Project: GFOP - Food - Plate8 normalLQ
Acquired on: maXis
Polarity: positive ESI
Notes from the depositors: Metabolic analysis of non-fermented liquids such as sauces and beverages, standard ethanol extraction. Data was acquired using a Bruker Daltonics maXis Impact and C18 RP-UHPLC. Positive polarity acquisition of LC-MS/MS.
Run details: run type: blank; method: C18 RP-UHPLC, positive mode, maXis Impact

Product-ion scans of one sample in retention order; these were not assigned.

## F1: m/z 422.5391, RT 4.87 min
# MZ,abundance
131.0025,1000
149.0144,790
167.0221,481
148.9949,158

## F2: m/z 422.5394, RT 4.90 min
# MZ,abundance
149.0126,1000
131.0017,764
167.0232,427
307.4940,264
376.5163,243
337.4982,161
286.4899,139

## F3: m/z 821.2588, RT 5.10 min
# MZ,abundance
200.2378,1000
201.2406,201
203.0521,182
644.0110,34
622.0202,32

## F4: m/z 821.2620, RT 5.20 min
# MZ,abundance
200.2359,1000
201.2394,171
203.0526,120
644.0066,66
622.0328,64
202.2368,35

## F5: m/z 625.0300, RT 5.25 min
# MZ,abundance
622.0284,1000
623.0322,189
540.0054,106
477.9895,40
558.0160,40
475.9933,21

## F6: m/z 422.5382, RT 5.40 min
# MZ,abundance
149.0121,1000
131.0009,981
167.0231,222
393.9701,185
112.9902,156

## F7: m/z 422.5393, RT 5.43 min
# MZ,abundance
149.0124,1000
131.0013,967
167.0225,674
112.9909,261
116.9876,231

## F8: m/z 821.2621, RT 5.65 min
# MZ,abundance
200.2365,1000
201.2403,153
203.0509,101
644.0112,82
622.0216,46

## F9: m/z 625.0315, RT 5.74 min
# MZ,abundance
622.0290,1000
623.0325,186
540.0062,102
477.9897,38
558.0169,36
475.9946,21

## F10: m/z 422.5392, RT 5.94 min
# MZ,abundance
149.0116,1000
131.0016,979
167.0236,979
112.9893,221
415.9643,186
297.9891,146

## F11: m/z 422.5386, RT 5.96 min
# MZ,abundance
149.0133,1000
131.0006,933
167.0219,501
413.9749,153

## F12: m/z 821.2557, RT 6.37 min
# MZ,abundance
200.2373,1000
201.2415,212
203.0508,168
644.0150,37

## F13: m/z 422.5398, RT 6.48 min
# MZ,abundance
131.0008,1000
149.0138,947
167.0232,366
331.9536,237
351.9580,167
98.9773,147

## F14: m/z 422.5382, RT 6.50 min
# MZ,abundance
131.0026,1000
149.0115,804
167.0222,672
98.9745,204
393.9708,192

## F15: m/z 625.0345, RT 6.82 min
# MZ,abundance
622.0287,1000
623.0317,177
540.0060,113
477.9895,45
558.0168,40
393.9709,23
475.9946,22
455.9883,21

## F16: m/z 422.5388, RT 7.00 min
# MZ,abundance
149.0114,1000
167.0222,688
131.0008,583
376.5174,392
308.4828,267

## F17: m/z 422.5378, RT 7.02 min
# MZ,abundance
131.0009,1000
149.0102,974
376.5132,590
297.4894,555
167.0229,504
288.4897,251
318.4729,242

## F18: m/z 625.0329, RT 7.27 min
# MZ,abundance
622.0289,1000
623.0314,182
540.0065,100
477.9899,39
558.0168,38
475.9946,21

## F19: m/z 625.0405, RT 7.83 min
# MZ,abundance
622.0291,1000
623.0323,195
540.0063,106
477.9891,42
558.0177,37
475.9930,25

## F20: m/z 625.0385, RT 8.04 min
# MZ,abundance
622.0290,1000
623.0324,180
540.0060,102
477.9905,39
558.0155,34
475.9932,23

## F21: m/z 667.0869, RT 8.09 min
# MZ,abundance
622.0288,1000
623.0366,136
540.0028,51
624.0298,36

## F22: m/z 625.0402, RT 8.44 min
# MZ,abundance
622.0287,1000
623.0318,185
540.0058,109
477.9891,44
558.0167,38
475.9948,23
393.9702,21

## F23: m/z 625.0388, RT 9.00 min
# MZ,abundance
622.0286,1000
623.0314,186
540.0059,104
477.9891,39
558.0159,36
475.9928,20

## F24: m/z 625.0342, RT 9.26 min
# MZ,abundance
622.0289,1000
623.0319,182
540.0067,103
477.9899,38
558.0170,36
475.9933,21

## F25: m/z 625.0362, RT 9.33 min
# MZ,abundance
622.0287,1000
623.0317,184
540.0055,107
477.9890,42
558.0167,35
475.9937,22

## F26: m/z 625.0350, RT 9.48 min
# MZ,abundance
622.0289,1000
623.0320,186
540.0062,115
558.0167,41
477.9896,38
475.9931,24
393.9696,22

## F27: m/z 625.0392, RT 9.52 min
# MZ,abundance
622.0291,1000
623.0319,182
540.0065,107
477.9896,41
558.0157,37
393.9701,22
475.9938,21

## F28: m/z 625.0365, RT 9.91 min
# MZ,abundance
622.0289,1000
623.0317,180
540.0052,107
477.9893,41
558.0154,39
475.9931,23
393.9703,22
455.9868,20

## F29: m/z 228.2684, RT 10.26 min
# MZ,abundance
228.2682,1000
148.0863,44

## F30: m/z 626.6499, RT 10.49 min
# MZ,abundance
623.0319,1000
624.0328,798
541.0098,160
625.0348,87
542.0134,69
622.0269,63
559.0192,54
478.9939,41
477.9890,34
393.9727,34

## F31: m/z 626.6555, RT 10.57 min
# MZ,abundance
623.0312,1000
624.0336,673
541.0085,136
625.0364,74
559.0210,63
542.0099,56
478.9902,50
540.0090,43
622.0350,38
477.0019,35

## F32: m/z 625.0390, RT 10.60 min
# MZ,abundance
622.0289,1000
623.0320,188
540.0065,107
477.9893,41
558.0176,39
475.9942,22
393.9710,21

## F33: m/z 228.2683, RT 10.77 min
# MZ,abundance
228.2683,1000
148.0901,32
149.0722,31

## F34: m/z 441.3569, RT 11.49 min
# MZ,abundance
441.3550,1000
203.0543,52
133.9712,45

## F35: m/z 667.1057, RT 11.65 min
# MZ,abundance
667.1044,1000
622.0226,100
652.0992,81
200.2400,49
651.4296,48
423.2703,44
394.2418,41

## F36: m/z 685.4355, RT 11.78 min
# MZ,abundance
685.4364,1000
683.4381,20

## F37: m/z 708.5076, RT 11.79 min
# MZ,abundance
607.3925,1000
663.4514,911
551.3302,847
495.2662,534
664.4581,356
608.3929,314
552.3306,255
496.2697,116
665.4592,109
609.3970,108

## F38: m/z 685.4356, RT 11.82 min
# MZ,abundance
685.4365,1000
200.2381,5

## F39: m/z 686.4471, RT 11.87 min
# MZ,abundance
686.4503,1000
670.7869,64
671.4652,42

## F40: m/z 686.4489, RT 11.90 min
# MZ,abundance
686.4457,1000
475.2890,72
683.4316,60
394.2457,39
670.7903,35

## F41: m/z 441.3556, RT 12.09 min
# MZ,abundance
441.3552,1000

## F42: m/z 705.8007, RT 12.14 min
# MZ,abundance
705.7978,1000
690.4630,69
690.1229,58
663.4542,52
495.2705,52
417.2455,45
551.3223,45
691.1398,42
607.3834,40
203.0571,38

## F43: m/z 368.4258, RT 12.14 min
# MZ,abundance
368.4261,1000
324.3219,194
325.3344,97
200.2327,43

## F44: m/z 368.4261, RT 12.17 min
# MZ,abundance
368.4241,1000
324.3260,199
325.3348,51
200.2296,49
203.0539,46

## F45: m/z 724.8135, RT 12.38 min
# MZ,abundance
724.8105,1000
685.4370,217
709.8089,199
710.1467,103
709.4764,90
686.4455,79

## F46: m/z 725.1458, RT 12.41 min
# MZ,abundance
725.1474,1000
686.4388,80
481.3047,66
685.4501,65
709.4859,59
394.2449,56
709.8146,47

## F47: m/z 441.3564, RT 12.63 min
# MZ,abundance
441.3561,1000
236.9919,38
203.0540,37
200.2343,35

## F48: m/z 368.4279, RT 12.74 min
# MZ,abundance
368.4248,1000
324.3250,223
325.3302,70
200.2365,49
135.0020,40
326.3331,38

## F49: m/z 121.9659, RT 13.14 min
# MZ,abundance
83.0607,1000
62.9313,637
107.0620,504
64.9291,294
105.0437,261
121.9643,259
106.0644,254

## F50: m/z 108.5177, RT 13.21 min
# MZ,abundance
57.9383,1000
97.0102,656
101.9483,564
99.9475,511
88.0036,489
102.9594,326
92.9507,316

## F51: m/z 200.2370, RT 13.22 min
# MZ,abundance
200.2361,1000
132.9572,278
114.9495,98
155.9728,76
137.9619,54
133.9642,51
140.9543,51
116.9721,50
96.9395,49
102.9463,48

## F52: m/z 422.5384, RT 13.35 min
# MZ,abundance
149.0124,1000
131.0017,703
167.0219,410
415.9737,178
58.9640,136
98.9751,99
297.9966,85
393.9707,81
112.9950,64
413.9752,63

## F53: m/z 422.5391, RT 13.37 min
# MZ,abundance
149.0120,1000
131.0010,874
167.0234,334
393.9738,211
112.9898,126
56.9696,92
291.9351,87
132.0038,79
395.9571,79
138.9858,75

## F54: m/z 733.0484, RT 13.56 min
# MZ,abundance
622.0270,1000
644.0107,930
149.0125,405
377.0207,358
131.0018,306
167.0237,219
623.0287,143
645.0168,130
602.0228,83
603.0258,74

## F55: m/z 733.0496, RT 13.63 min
# MZ,abundance
622.0326,1000
644.0144,711
131.0020,485
149.0117,469
377.0149,255
167.0235,163
645.0146,134
602.0186,111
623.0364,111
386.0154,105

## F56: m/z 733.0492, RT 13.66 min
# MZ,abundance
622.0275,1000
644.0114,641
377.0150,472
149.0102,287
131.0014,285
623.0359,185
167.0219,121
602.0258,118
115.0334,117
645.0211,69

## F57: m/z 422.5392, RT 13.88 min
# MZ,abundance
131.0011,1000
149.0130,402
167.0208,370
290.9215,131

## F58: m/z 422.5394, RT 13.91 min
# MZ,abundance
131.0015,1000
149.0112,874
290.9253,272
167.0228,248
164.9855,231
351.9535,211
